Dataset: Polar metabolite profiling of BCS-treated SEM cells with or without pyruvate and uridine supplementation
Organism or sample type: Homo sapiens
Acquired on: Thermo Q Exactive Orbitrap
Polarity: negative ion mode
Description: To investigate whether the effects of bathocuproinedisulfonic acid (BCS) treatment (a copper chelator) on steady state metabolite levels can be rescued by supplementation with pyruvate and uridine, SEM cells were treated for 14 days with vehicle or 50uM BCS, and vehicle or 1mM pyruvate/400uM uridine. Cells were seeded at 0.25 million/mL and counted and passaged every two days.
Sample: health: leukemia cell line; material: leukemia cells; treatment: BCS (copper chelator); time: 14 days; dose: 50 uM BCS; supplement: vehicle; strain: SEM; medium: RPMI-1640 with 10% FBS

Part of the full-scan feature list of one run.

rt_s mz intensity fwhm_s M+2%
610 177.004 6.0e4 15 -
610 362.042 5.7e4 14 -
611 426.956 3.5e5 21 8
611 303.035 9.3e4 11 -
611 377.016 8.0e4 12 -
612 143.108 9.0e5 21 -
612 424.042 2.9e5 27 -
612 152.981 2.0e5 24 -
612 258.038 1.7e5 9 -
612 361.018 1.3e5 3 -
612 481.541 8.5e4 9 -
612 154.028 5.6e4 6 -
613 251.017 6.5e4 17 -
613 302.534 3.2e5 12 -
613 613.143 2.9e5 10 4
613 253.050 1.3e5 6 -
613 313.004 9.0e4 9 -
613 390.982 7.4e4 17 -
613 122.033 6.0e4 36 -
615 245.971 1.3e6 12 4
615 197.977 1.7e5 18 -
615 294.994 9.7e4 21 -
615 628.059 8.0e4 12 -
616 425.038 1.0e6 27 -
616 372.971 6.3e4 13 -
616 407.028 8.2e5 13 -
616 112.988 6.5e5 5 -
618 406.031 2.3e5 13 -
618 755.080 2.3e5 11 -
618 365.009 7.7e4 15 -
619 421.024 1.2e5 10 -
619 423.022 5.0e5 9 -
619 341.073 4.3e5 26 -
619 422.026 1.8e5 8 -
619 399.044 1.2e5 11 -
619 377.035 8.7e4 9 -
619 453.993 5.9e4 9 -
621 115.076 8.0e5 6 -
621 112.988 5.4e5 12 -
621 228.997 3.5e5 11 -
621 415.037 1.5e5 7 -
621 175.017 9.6e4 15 -
621 247.031 9.0e4 9 -
621 459.001 8.6e4 8 -
621 310.988 5.7e4 11 -
622 437.019 1.9e5 6 -
624 175.032 1.1e5 14 -
624 388.966 5.9e4 10 -
624 118.998 5.8e4 14 -
626 99.009 8.5e5 27 -
626 123.999 7.1e5 26 -
626 347.040 3.5e5 10 -
626 231.027 1.1e5 10 -
626 578.960 6.0e4 23 -
629 140.012 9.2e5 15 -
629 197.977 2.4e5 12 -
629 175.017 1.3e5 14 -
629 193.008 6.4e4 20 -
630 381.981 9.1e4 14 -
630 103.004 2.6e5 14 -
630 366.068 1.4e5 31 -
630 90.971 7.9e4 33 -
630 278.999 6.6e4 13 -
630 265.020 6.6e4 12 -
630 135.971 5.8e4 30 -
630 172.143 5.6e4 29 -
632 294.083 1.5e5 31 -
632 172.958 1.2e5 24 -
632 197.913 8.1e4 23 -
633 365.036 4.8e5 20 -
633 86.025 2.6e5 12 -
633 78.959 2.4e5 6 -
633 197.978 2.1e5 23 -
633 261.109 9.9e4 11 -
633 185.987 6.0e4 18 -
633 136.994 5.9e4 21 -
633 126.020 5.7e4 29 -
633 155.108 5.7e4 24 -
635 172.025 5.7e5 12 -
635 201.004 5.0e5 18 -
635 348.058 9.6e4 10 -
635 322.045 8.3e4 10 -
635 219.968 6.6e4 31 -
635 153.990 6.0e4 11 -
636 71.014 2.9e5 24 -
636 88.988 2.7e5 31 -
636 323.062 1.4e5 26 -
636 330.047 9.6e4 16 -
636 129.039 7.6e4 11 -
636 229.012 7.4e4 12 -
636 284.041 6.9e4 8 -
636 118.998 6.8e4 11 -
636 102.020 6.1e4 32 -
636 125.002 5.8e4 24 -
636 237.989 5.7e4 8 -
637 333.059 1.2e6 9 -
638 395.064 1.0e6 8 -
638 365.054 6.0e5 8 -
638 259.022 5.6e5 11 2
638 409.044 2.7e5 11 -
